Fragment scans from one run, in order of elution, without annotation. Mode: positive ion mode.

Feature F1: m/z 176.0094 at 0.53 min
pk 77.000 5 | pk 77.979 6 | pk 78.034 5 | pk 86.002 25 | pk 86.994 6 | pk 95.009 100 | pk 95.084 4 | pk 95.991 5 | pk 96.009 4 | pk 97.004 4 | pk 97.994 5 | pk 102.941 3 | pk 104.014 56 | pk 105.013 4 | pk 107.002 3 | pk 107.988 5 | pk 116.009 5 | pk 125.009 3 | pk 137.000 13 | pk 145.998 4

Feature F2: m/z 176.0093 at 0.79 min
pk 76.995 9 | pk 86.007 12 | pk 86.995 5 | pk 94.921 8 | pk 95.008 100 | pk 96.000 5 | pk 97.007 5 | pk 104.015 43 | pk 107.000 5 | pk 108.998 4 | pk 109.986 2 | pk 116.006 17 | pk 119.918 4 | pk 123.870 8 | pk 125.011 10 | pk 137.004 4 | pk 146.005 7

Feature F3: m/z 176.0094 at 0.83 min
pk 76.998 9 | pk 77.989 15 | pk 86.003 22 | pk 87.929 6 | pk 94.983 9 | pk 95.009 100 | pk 95.999 7 | pk 97.996 10 | pk 102.959 8 | pk 104.012 48 | pk 116.005 51 | pk 116.992 7 | pk 118.003 6 | pk 125.014 23 | pk 137.001 6 | pk 157.009 5

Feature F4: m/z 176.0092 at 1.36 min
pk 76.998 12 | pk 86.001 21 | pk 86.992 6 | pk 95.007 100 | pk 95.998 8 | pk 97.006 7 | pk 104.015 42 | pk 106.921 11 | pk 116.007 61 | pk 125.009 12 | pk 146.009 11 | pk 154.966 6

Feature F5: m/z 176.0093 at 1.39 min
pk 86.002 29 | pk 86.990 14 | pk 87.084 9 | pk 94.984 5 | pk 95.008 100 | pk 95.994 9 | pk 99.008 7 | pk 101.003 7 | pk 103.950 9 | pk 104.013 53 | pk 104.137 3 | pk 107.001 12 | pk 116.006 39 | pk 125.012 9

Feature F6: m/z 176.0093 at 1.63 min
pk 76.990 11 | pk 86.005 35 | pk 86.119 13 | pk 95.008 100 | pk 97.004 9 | pk 97.998 12 | pk 102.951 7 | pk 104.013 32 | pk 107.000 10 | pk 116.005 68 | pk 118.946 12 | pk 137.005 20 | pk 146.003 18

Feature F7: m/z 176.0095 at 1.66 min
pk 76.998 50 | pk 79.022 5 | pk 86.005 31 | pk 86.994 7 | pk 95.009 100 | pk 96.006 24 | pk 99.989 4 | pk 100.934 13 | pk 104.017 64 | pk 116.006 89 | pk 125.012 38 | pk 146.008 7

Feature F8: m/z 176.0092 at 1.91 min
pk 76.997 8 | pk 86.001 13 | pk 86.992 19 | pk 91.053 8 | pk 95.008 100 | pk 95.996 9 | pk 104.014 42 | pk 105.013 7 | pk 107.001 4 | pk 109.984 6 | pk 113.027 5 | pk 115.932 3 | pk 116.005 33 | pk 116.883 5 | pk 116.995 7 | pk 125.008 5 | pk 129.004 6 | pk 137.002 9 | pk 147.008 3

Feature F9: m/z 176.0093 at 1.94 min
pk 79.024 6 | pk 86.002 37 | pk 86.993 5 | pk 94.913 4 | pk 94.981 6 | pk 95.009 100 | pk 95.999 35 | pk 97.007 6 | pk 104.013 27 | pk 106.998 6 | pk 116.008 22 | pk 125.010 10 | pk 129.003 6 | pk 134.979 5 | pk 137.175 5 | pk 140.952 4 | pk 146.008 14 | pk 158.976 7

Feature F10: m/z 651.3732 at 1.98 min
pk 70.064 4 | pk 85.065 5 | pk 95.048 19 | pk 112.074 10 | pk 113.060 60 | pk 115.084 17 | pk 116.073 3 | pk 140.068 4 | pk 157.097 20 | pk 158.082 3 | pk 158.097 4 | pk 164.104 8 | pk 164.210 4 | pk 182.120 14 | pk 195.114 8 | pk 212.140 7 | pk 253.168 4 | pk 254.118 5 | pk 254.150 26 | pk 255.147 3 | pk 269.150 6 | pk 271.176 9 | pk 287.178 3 | pk 339.178 3 | pk 365.222 5 | pk 381.200 7 | pk 381.979 2 | pk 383.223 3 | pk 521.250 3 | pk 521.306 8 | pk 522.302 4 | pk 539.325 15 | pk 540.322 4 | pk 609.351 5 | pk 640.629 3 | pk 651.372 100

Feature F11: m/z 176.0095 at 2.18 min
pk 76.997 4 | pk 77.987 8 | pk 86.003 13 | pk 86.994 5 | pk 95.010 100 | pk 96.000 13 | pk 98.006 3 | pk 104.014 32 | pk 107.991 3 | pk 115.962 2 | pk 116.005 27 | pk 125.008 8 | pk 146.007 3 | pk 169.970 3

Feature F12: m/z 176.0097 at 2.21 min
pk 77.001 4 | pk 77.974 7 | pk 86.003 37 | pk 86.120 3 | pk 86.995 11 | pk 95.009 100 | pk 97.998 4 | pk 100.939 5 | pk 104.014 25 | pk 105.011 4 | pk 106.998 12 | pk 107.992 3 | pk 115.115 2 | pk 116.006 47 | pk 125.012 15 | pk 137.002 4 | pk 146.008 9

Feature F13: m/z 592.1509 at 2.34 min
pk 139.038 3 | pk 147.038 4 | pk 167.034 100 | pk 168.039 7 | pk 169.038 3 | pk 174.967 3 | pk 204.019 5 | pk 245.079 2 | pk 257.018 3 | pk 264.049 9 | pk 278.027 5 | pk 287.091 26 | pk 288.104 3 | pk 289.774 3 | pk 308.074 3 | pk 315.075 8 | pk 324.073 4 | pk 325.039 7 | pk 329.013 3 | pk 329.051 17 | pk 338.062 8 | pk 343.049 15 | pk 344.049 6 | pk 361.060 37 | pk 362.065 10 | pk 379.073 8 | pk 380.075 3 | pk 389.027 3 | pk 389.084 34 | pk 390.103 3 | pk 407.030 6 | pk 449.004 3 | pk 449.109 45 | pk 450.118 11 | pk 491.547 3 | pk 509.074 3

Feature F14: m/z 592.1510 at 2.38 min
pk 147.048 6 | pk 148.047 3 | pk 167.034 100 | pk 168.034 6 | pk 192.984 4 | pk 203.010 3 | pk 204.021 5 | pk 213.021 5 | pk 239.022 7 | pk 255.039 3 | pk 257.040 3 | pk 278.026 9 | pk 287.036 4 | pk 287.096 18 | pk 288.063 2 | pk 288.099 10 | pk 319.051 9 | pk 324.081 3 | pk 329.053 12 | pk 329.290 3 | pk 331.007 3 | pk 338.057 11 | pk 343.052 18 | pk 361.062 34 | pk 362.077 3 | pk 363.069 3 | pk 379.070 19 | pk 380.077 8 | pk 389.080 18 | pk 390.079 4 | pk 407.024 3 | pk 408.037 3 | pk 449.109 42 | pk 450.117 6 | pk 491.079 4 | pk 509.080 4

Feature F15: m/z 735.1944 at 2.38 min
pk 147.044 8 | pk 167.034 90 | pk 168.034 7 | pk 204.019 6 | pk 239.021 3 | pk 257.036 3 | pk 264.050 7 | pk 275.051 3 | pk 278.026 8 | pk 287.094 29 | pk 288.103 4 | pk 324.076 5 | pk 329.053 10 | pk 338.058 4 | pk 343.051 15 | pk 361.061 33 | pk 362.069 8 | pk 379.072 16 | pk 380.075 3 | pk 389.040 2 | pk 389.082 36 | pk 390.085 3 | pk 398.090 2 | pk 449.110 100 | pk 450.113 20 | pk 451.117 3 | pk 509.085 4 | pk 528.090 2 | pk 611.132 3 | pk 629.141 11 | pk 630.140 4

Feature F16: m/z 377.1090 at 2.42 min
pk 97.068 11 | pk 105.068 10 | pk 106.073 9 | pk 123.042 15 | pk 130.066 21 | pk 147.043 7 | pk 165.054 100 | pk 175.046 8 | pk 179.073 8 | pk 179.116 11 | pk 181.019 8 | pk 193.051 30 | pk 193.093 7 | pk 199.027 12 | pk 205.017 7 | pk 212.983 8 | pk 221.085 19 | pk 239.024 7 | pk 241.038 21 | pk 249.001 10 | pk 257.035 13 | pk 258.075 22 | pk 259.045 28 | pk 260.046 10 | pk 267.069 48 | pk 277.043 48 | pk 278.105 10 | pk 284.021 10 | pk 295.048 87 | pk 297.055 9 | pk 299.069 7 | pk 313.058 57 | pk 314.067 15 | pk 315.060 19 | pk 331.069 10 | pk 373.085 12

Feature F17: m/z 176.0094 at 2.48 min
pk 76.996 17 | pk 86.007 27 | pk 87.926 6 | pk 95.010 100 | pk 96.008 19 | pk 97.992 11 | pk 99.006 8 | pk 104.016 80 | pk 109.985 8 | pk 116.008 9 | pk 137.002 12 | pk 145.103 5 | pk 146.008 8 | pk 156.984 6

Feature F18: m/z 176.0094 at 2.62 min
pk 86.002 39 | pk 87.094 4 | pk 90.114 3 | pk 95.009 100 | pk 95.999 18 | pk 100.980 7 | pk 102.955 6 | pk 104.014 41 | pk 107.142 2 | pk 116.005 19 | pk 116.997 7 | pk 118.001 6 | pk 119.132 2 | pk 120.966 8 | pk 125.011 7 | pk 146.009 12

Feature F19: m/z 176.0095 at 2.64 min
pk 76.921 2 | pk 76.997 6 | pk 77.987 6 | pk 86.003 48 | pk 86.119 4 | pk 86.991 7 | pk 95.009 100 | pk 95.997 17 | pk 97.995 2 | pk 102.952 3 | pk 104.014 64 | pk 105.015 3 | pk 116.006 21 | pk 117.002 5 | pk 125.010 9 | pk 130.024 4 | pk 136.998 5 | pk 146.005 2 | pk 147.002 3 | pk 152.953 3

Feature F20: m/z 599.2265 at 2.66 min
pk 71.052 10 | pk 107.051 20 | pk 119.051 9 | pk 120.086 11 | pk 123.044 16 | pk 145.027 13 | pk 147.043 15 | pk 150.099 8 | pk 151.104 8 | pk 167.040 8 | pk 173.058 15 | pk 175.787 11 | pk 177.053 15 | pk 179.034 38 | pk 186.049 9 | pk 191.035 100 | pk 193.046 16 | pk 199.068 9 | pk 203.034 9 | pk 205.050 18 | pk 219.064 30 | pk 233.082 9 | pk 257.056 10 | pk 263.789 9 | pk 287.087 11 | pk 295.061 18 | pk 299.095 8 | pk 311.090 49 | pk 312.098 14 | pk 323.088 10 | pk 327.092 10 | pk 339.121 25 | pk 461.165 14 | pk 518.183 8 | pk 581.224 41 | pk 599.224 82

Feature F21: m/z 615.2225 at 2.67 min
pk 107.050 21 | pk 123.046 30 | pk 125.064 6 | pk 133.064 10 | pk 143.033 6 | pk 147.046 13 | pk 150.105 7 | pk 159.085 12 | pk 167.034 21 | pk 177.098 8 | pk 179.034 71 | pk 180.036 11 | pk 191.042 8 | pk 193.049 100 | pk 194.055 14 | pk 197.049 6 | pk 198.047 6 | pk 207.031 19 | pk 219.071 20 | pk 249.079 8 | pk 268.104 5 | pk 287.090 10 | pk 299.091 21 | pk 313.108 57 | pk 325.110 6 | pk 327.085 6 | pk 339.114 9 | pk 343.117 11 | pk 445.178 15 | pk 447.172 9 | pk 475.181 6 | pk 477.159 10 | pk 478.161 6 | pk 597.212 42 | pk 598.217 9 | pk 615.220 14

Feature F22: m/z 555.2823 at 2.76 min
pk 72.081 100 | pk 73.083 6 | pk 83.047 12 | pk 119.020 8 | pk 120.082 28 | pk 121.092 9 | pk 123.115 6 | pk 127.073 6 | pk 135.091 10 | pk 136.078 34 | pk 137.063 6 | pk 138.068 7 | pk 148.076 29 | pk 152.041 6 | pk 165.053 6 | pk 175.091 8 | pk 183.080 7 | pk 203.112 5 | pk 216.073 6 | pk 223.101 6 | pk 246.086 6 | pk 247.147 18 | pk 248.145 6 | pk 265.159 6 | pk 273.149 6 | pk 274.126 6 | pk 275.140 74 | pk 276.141 7 | pk 281.153 27 | pk 292.126 5 | pk 307.123 10 | pk 346.223 6 | pk 374.206 33 | pk 397.096 6 | pk 438.246 8 | pk 513.370 8

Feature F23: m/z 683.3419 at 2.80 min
pk 206.055 7 | pk 231.065 20 | pk 232.065 4 | pk 246.087 8 | pk 247.094 4 | pk 443.206 100 | pk 444.210 17 | pk 445.212 3

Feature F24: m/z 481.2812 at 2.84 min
pk 79.054 34 | pk 81.069 10 | pk 83.011 30 | pk 83.049 9 | pk 91.055 14 | pk 93.070 54 | pk 95.087 12 | pk 105.073 19 | pk 107.086 39 | pk 117.070 57 | pk 119.086 12 | pk 121.066 9 | pk 121.103 34 | pk 122.106 8 | pk 131.050 10 | pk 131.086 22 | pk 133.099 16 | pk 135.080 7 | pk 135.118 8 | pk 143.086 16 | pk 144.090 7 | pk 145.063 19 | pk 145.101 18 | pk 146.070 9 | pk 149.061 9 | pk 159.079 9 | pk 159.118 46 | pk 161.099 7 | pk 169.106 7 | pk 177.128 36 | pk 187.112 33 | pk 205.072 7 | pk 205.123 94 | pk 206.131 8 | pk 223.134 100 | pk 224.142 8

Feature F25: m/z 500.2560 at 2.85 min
pk 79.054 11 | pk 91.056 9 | pk 92.058 8 | pk 97.006 9 | pk 104.013 10 | pk 112.989 8 | pk 130.999 9 | pk 137.064 9 | pk 138.065 12 | pk 139.005 14 | pk 153.096 8 | pk 159.113 9 | pk 171.034 12 | pk 173.010 11 | pk 174.998 25 | pk 179.145 25 | pk 201.088 8 | pk 203.066 10 | pk 218.097 11 | pk 235.013 9 | pk 235.102 10 | pk 236.113 12 | pk 239.056 8 | pk 239.097 14 | pk 247.108 8 | pk 260.120 100 | pk 261.121 12 | pk 271.132 12 | pk 274.145 8 | pk 297.105 10 | pk 304.149 8 | pk 333.117 29 | pk 380.197 28 | pk 389.344 8 | pk 419.155 10 | pk 423.103 8

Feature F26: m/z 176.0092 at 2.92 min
pk 77.002 6 | pk 77.989 12 | pk 86.003 17 | pk 86.995 2 | pk 87.994 3 | pk 90.001 2 | pk 95.010 100 | pk 96.005 7 | pk 102.955 3 | pk 103.926 2 | pk 104.015 29 | pk 105.017 3 | pk 107.000 5 | pk 109.987 8 | pk 116.008 13 | pk 117.995 3 | pk 120.081 2 | pk 125.009 2 | pk 137.003 6 | pk 142.071 3 | pk 146.007 14 | pk 152.996 2

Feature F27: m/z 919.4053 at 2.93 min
pk 127.076 2 | pk 139.039 3 | pk 141.055 3 | pk 183.067 5 | pk 205.046 5 | pk 206.054 7 | pk 311.130 4 | pk 425.197 89 | pk 426.200 14 | pk 427.210 8 | pk 471.204 100 | pk 472.208 22 | pk 473.210 3

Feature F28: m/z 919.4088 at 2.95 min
pk 127.075 2 | pk 139.041 2 | pk 163.037 2 | pk 183.071 4 | pk 205.048 8 | pk 206.057 3 | pk 269.114 3 | pk 283.100 2 | pk 299.122 3 | pk 311.132 7 | pk 312.140 2 | pk 381.168 2 | pk 407.183 5 | pk 425.199 96 | pk 426.202 12 | pk 427.218 7 | pk 428.215 2 | pk 443.213 2 | pk 444.214 5 | pk 471.116 3 | pk 471.203 100 | pk 472.206 36 | pk 473.212 3 | pk 480.110 2 | pk 677.992 3 | pk 789.997 5

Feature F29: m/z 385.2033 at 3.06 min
pk 74.934 8 | pk 106.076 10 | pk 107.049 7 | pk 123.085 9 | pk 124.051 15 | pk 141.056 100 | pk 155.070 13 | pk 157.051 10 | pk 158.106 5 | pk 160.124 6 | pk 168.946 7 | pk 172.122 8 | pk 173.094 6 | pk 175.032 12 | pk 176.123 6 | pk 183.072 12 | pk 185.133 7 | pk 188.976 8 | pk 193.056 8 | pk 203.141 11 | pk 216.143 6 | pk 222.058 7 | pk 231.103 7 | pk 240.153 10 | pk 249.183 6 | pk 260.091 8 | pk 276.163 4 | pk 289.111 6 | pk 310.156 6 | pk 310.933 6

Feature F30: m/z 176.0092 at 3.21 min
pk 70.977 2 | pk 76.998 4 | pk 86.005 14 | pk 86.993 11 | pk 88.001 6 | pk 95.009 100 | pk 96.003 5 | pk 97.003 7 | pk 99.987 6 | pk 100.982 3 | pk 104.014 38 | pk 105.013 8 | pk 107.003 2 | pk 107.999 4 | pk 108.011 4 | pk 114.018 3 | pk 116.006 22 | pk 118.946 6 | pk 125.008 5 | pk 146.008 5

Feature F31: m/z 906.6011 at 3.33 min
pk 86.096 46 | pk 87.101 4 | pk 132.107 9 | pk 136.072 4 | pk 167.108 5 | pk 186.111 9 | pk 186.148 88 | pk 187.152 5 | pk 205.206 6 | pk 214.142 49 | pk 215.146 7 | pk 232.153 4 | pk 236.117 5 | pk 243.065 4 | pk 245.191 6 | pk 270.717 7 | pk 290.171 4 | pk 302.115 4 | pk 305.033 5 | pk 314.192 24 | pk 315.204 5 | pk 337.165 4 | pk 354.186 7 | pk 399.287 11 | pk 400.289 9 | pk 421.181 5 | pk 427.284 13 | pk 428.150 4 | pk 445.290 100 | pk 446.296 14 | pk 466.218 6 | pk 467.275 4 | pk 487.251 5 | pk 575.205 5 | pk 601.267 4 | pk 783.821 5

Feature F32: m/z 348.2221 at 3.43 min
pk 79.021 100 | pk 80.023 24 | pk 81.020 9 | pk 81.064 9 | pk 91.056 12 | pk 95.011 14 | pk 97.104 15 | pk 97.980 7 | pk 108.079 9 | pk 114.091 10 | pk 116.136 12 | pk 125.010 36 | pk 137.099 8 | pk 146.008 22 | pk 147.081 6 | pk 152.990 10 | pk 155.017 10 | pk 161.137 11 | pk 180.090 7 | pk 197.083 12 | pk 211.008 9 | pk 224.203 52 | pk 225.204 18 | pk 252.189 7 | pk 270.213 43 | pk 278.064 7 | pk 288.203 5 | pk 326.136 5 | pk 343.154 8

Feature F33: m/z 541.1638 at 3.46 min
pk 81.071 4 | pk 83.079 3 | pk 133.101 3 | pk 134.978 27 | pk 139.109 3 | pk 141.115 4 | pk 152.991 24 | pk 169.054 4 | pk 170.999 11 | pk 197.091 3 | pk 212.991 15 | pk 217.115 3 | pk 221.123 8 | pk 224.200 6 | pk 225.201 4 | pk 231.000 4 | pk 239.134 3 | pk 270.207 4 | pk 281.146 16 | pk 285.244 3 | pk 299.154 30 | pk 300.158 6 | pk 307.115 8 | pk 325.137 17 | pk 326.135 5 | pk 341.147 17 | pk 343.145 49 | pk 344.148 9 | pk 359.162 17 | pk 361.162 4 | pk 385.138 55 | pk 386.140 11 | pk 403.149 100 | pk 404.148 13 | pk 405.145 3 | pk 463.152 6

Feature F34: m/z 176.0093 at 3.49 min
pk 75.075 12 | pk 76.995 9 | pk 77.983 8 | pk 86.005 30 | pk 86.990 5 | pk 88.995 11 | pk 95.009 100 | pk 96.012 3 | pk 104.013 70 | pk 116.004 14 | pk 125.010 28 | pk 146.005 9

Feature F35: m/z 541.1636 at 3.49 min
pk 93.071 17 | pk 97.101 14 | pk 121.102 21 | pk 134.979 98 | pk 135.077 15 | pk 143.083 17 | pk 152.992 94 | pk 165.007 14 | pk 165.101 15 | pk 171.004 38 | pk 181.142 14 | pk 193.156 14 | pk 212.994 71 | pk 219.118 17 | pk 221.121 14 | pk 224.199 31 | pk 230.997 25 | pk 235.170 51 | pk 239.130 13 | pk 252.194 19 | pk 253.183 39 | pk 263.125 37 | pk 299.155 38 | pk 309.136 14 | pk 325.137 33 | pk 327.147 27 | pk 334.360 18 | pk 341.143 48 | pk 343.145 88 | pk 360.158 21 | pk 385.141 33 | pk 386.154 15 | pk 387.154 32 | pk 403.035 14 | pk 403.148 100 | pk 463.154 21

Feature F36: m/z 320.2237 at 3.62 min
pk 79.055 7 | pk 82.970 4 | pk 84.962 4 | pk 94.063 4 | pk 97.032 5 | pk 107.085 3 | pk 110.026 3 | pk 120.077 3 | pk 122.097 5 | pk 124.075 6 | pk 130.062 4 | pk 131.082 4 | pk 136.077 8 | pk 148.053 3 | pk 148.078 14 | pk 149.079 15 | pk 150.093 35 | pk 153.057 5 | pk 157.087 3 | pk 171.011 4 | pk 173.957 4 | pk 176.111 5 | pk 180.056 5 | pk 182.004 5 | pk 190.091 3 | pk 196.095 28 | pk 208.094 11 | pk 209.101 7 | pk 222.113 11 | pk 223.177 4 | pk 236.132 4 | pk 238.146 3 | pk 242.003 3 | pk 250.148 16 | pk 278.167 6 | pk 320.222 100

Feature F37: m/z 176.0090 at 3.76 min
pk 71.009 11 | pk 86.004 44 | pk 86.993 7 | pk 94.976 6 | pk 95.010 100 | pk 95.049 7 | pk 95.986 8 | pk 96.000 30 | pk 96.996 7 | pk 102.981 8 | pk 104.014 79 | pk 105.013 16 | pk 109.030 8 | pk 109.986 6 | pk 116.008 23 | pk 131.076 8 | pk 146.008 21 | pk 147.005 4

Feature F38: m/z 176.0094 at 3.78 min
pk 69.985 5 | pk 74.014 9 | pk 76.998 5 | pk 86.005 27 | pk 86.994 14 | pk 95.009 100 | pk 95.999 16 | pk 103.989 5 | pk 104.016 71 | pk 105.015 11 | pk 106.069 3 | pk 107.003 11 | pk 116.007 33 | pk 118.994 6 | pk 125.010 17 | pk 137.001 6 | pk 155.010 6

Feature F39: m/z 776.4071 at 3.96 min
pk 251.125 1 | pk 269.140 3 | pk 301.124 1 | pk 365.194 2 | pk 383.204 16 | pk 384.214 2 | pk 415.193 3 | pk 416.196 1 | pk 497.271 9 | pk 498.274 5 | pk 499.274 1 | pk 529.254 2 | pk 530.273 1 | pk 611.341 6 | pk 612.340 1 | pk 643.328 2 | pk 661.337 5 | pk 662.350 2 | pk 776.414 100

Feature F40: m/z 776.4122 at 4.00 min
pk 129.088 1 | pk 187.060 2 | pk 269.135 2 | pk 270.143 1 | pk 273.092 1 | pk 301.126 2 | pk 365.190 1 | pk 383.205 13 | pk 384.204 3 | pk 415.198 4 | pk 497.272 15 | pk 498.276 4 | pk 529.269 5 | pk 530.267 2 | pk 611.342 7 | pk 643.332 1 | pk 661.342 5 | pk 662.347 2 | pk 776.414 100

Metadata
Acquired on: Maxis II HD Bruker q-TOF
Material: 2-[(2-hydroxy-3-methylbutanoyl)amino]-4-methylpentanoic acid
Run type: standard
Title: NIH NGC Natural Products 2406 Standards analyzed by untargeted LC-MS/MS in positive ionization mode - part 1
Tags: Natural Products, NIH, Standards, Spectral libraries, Pure compounds
